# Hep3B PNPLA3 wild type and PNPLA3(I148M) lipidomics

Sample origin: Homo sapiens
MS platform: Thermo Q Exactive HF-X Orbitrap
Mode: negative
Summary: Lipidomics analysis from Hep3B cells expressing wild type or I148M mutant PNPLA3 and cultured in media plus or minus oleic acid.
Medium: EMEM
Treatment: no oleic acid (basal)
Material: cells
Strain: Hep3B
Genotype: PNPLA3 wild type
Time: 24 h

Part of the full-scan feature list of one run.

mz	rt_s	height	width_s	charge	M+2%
752.5240	704	2.2e6	10	1	13
865.5917	704	1.2e6	12	1	-
797.6047	705	3.8e7	12	1	13
796.5986	705	2.5e6	12	-	-
878.5919	705	1.5e6	14	1	16
737.5832	705	8.7e5	13	1	-
786.5297	706	4.2e6	10	1	14
824.5456	706	4.7e5	16	1	-
828.5765	707	3.1e7	13	1	14
896.5635	707	7.5e5	16	1	-
790.5620	708	2.9e7	14	1	13
852.5762	708	7.2e6	14	1	-
859.5518	708	4.1e5	12	1	-
861.5501	709	2.2e6	13	1	16
1096.6998	709	6.3e5	8	1	28
858.5497	711	8.2e5	13	-	-
709.5523	711	3.4e6	8	1	10
854.5911	712	6.8e6	20	1	15
775.5501	712	4.0e6	12	-	-
801.5657	713	2.0e6	12	-	-
773.5345	714	8.3e5	8	-	-
740.5243	715	1.4e7	9	1	12
816.5767	716	6.5e6	23	1	14
832.5111	716	1.4e6	9	1	-
764.5239	717	4.8e7	9	1	-
887.5657	717	1.2e7	6	1	16
702.5083	717	5.2e6	10	1	10
911.5658	718	1.9e6	7	1	26
766.5376	720	1.5e7	11	1	12
728.5242	723	7.2e6	9	1	12
722.5137	723	1.3e6	7	1	12
840.5763	723	1.2e6	15	1	-
582.5105	726	2.7e7	8	1	9
752.5241	726	1.6e7	8	1	12
650.4980	726	1.3e7	9	1	9
778.5385	726	3.6e6	9	1	14
536.5046	726	2.4e6	7	1	8
572.4816	726	1.2e6	8	1	32
599.5006	726	1.0e6	9	1	10
861.5504	726	6.0e5	7	1	-
820.5113	726	5.8e5	7	1	16
748.5295	728	2.0e6	10	1	-
761.5351	730	4.1e5	16	1	14
899.5659	731	9.0e5	6	1	-
812.5453	731	1.2e7	11	1	14
774.5294	731	1.1e6	16	1	-
836.5446	732	2.6e6	11	1	20
248.9602	737	2.9e6	16	1	1
813.5972	739	1.7e6	27	-	-
754.5397	739	1.1e6	9	1	14
728.5243	740	1.8e6	9	-	-
687.4972	740	4.0e5	12	1	-
814.6009	742	9.1e5	26	-	-
793.6291	742	8.0e5	28	1	-
838.5973	742	4.7e5	10	1	-
608.5260	744	2.0e6	7	1	9
676.5136	744	1.4e6	7	1	10
842.5929	744	1.2e6	18	-	-
904.6076	744	9.0e5	7	1	-
775.5979	745	1.8e7	8	1	13
878.5920	745	7.0e6	6	1	-
913.5814	745	3.1e6	6	1	18
843.5924	745	1.2e6	11	1	11
715.5746	745	9.8e5	7	1	11
740.5242	746	6.9e6	7	1	-
880.6065	746	5.3e6	7	1	15
846.5487	746	2.3e6	7	1	14
778.5610	747	1.1e8	8	1	12
718.5399	747	2.6e6	7	1	13
1512.1197	747	1.3e6	6	1	54
1535.1729	747	4.5e5	8	-	-
887.5658	749	7.8e6	6	1	16
906.6225	749	7.5e5	10	1	-
1538.1367	750	4.3e6	9	1	41
816.5524	750	2.5e6	5	1	-
766.5400	751	5.6e6	16	1	14
804.5766	752	3.0e8	16	1	13
873.5670	752	2.4e6	20	-	-
201.1435	752	5.4e5	17	-	-
811.3105	752	4.1e5	6	-	-
1564.1523	753	1.0e7	11	1	50
745.5586	753	3.1e6	14	1	-
804.1585	753	1.0e6	10	3	-
805.1610	753	5.3e5	10	3	-
790.5398	753	3.8e7	8	1	15
875.5662	753	9.0e5	7	1	-
797.9709	753	8.1e5	17	-	-
811.2641	753	7.8e5	19	-	-
804.4374	753	5.2e5	4	-	-
201.1495	753	5.1e5	15	-	-
1632.1398	753	5.0e5	13	1	48
812.2809	753	4.4e5	18	-	-
798.9607	753	3.8e5	19	-	-
1550.1166	754	1.7e6	7	1	63
874.5715	754	7.7e5	17	-	-
805.6486	754	7.3e5	16	-	-
214.3825	754	5.6e5	23	-	-
1592.1752	755	1.4e6	13	1	-
794.5485	755	9.0e5	13	-	-
804.9720	755	5.6e5	12	1	-
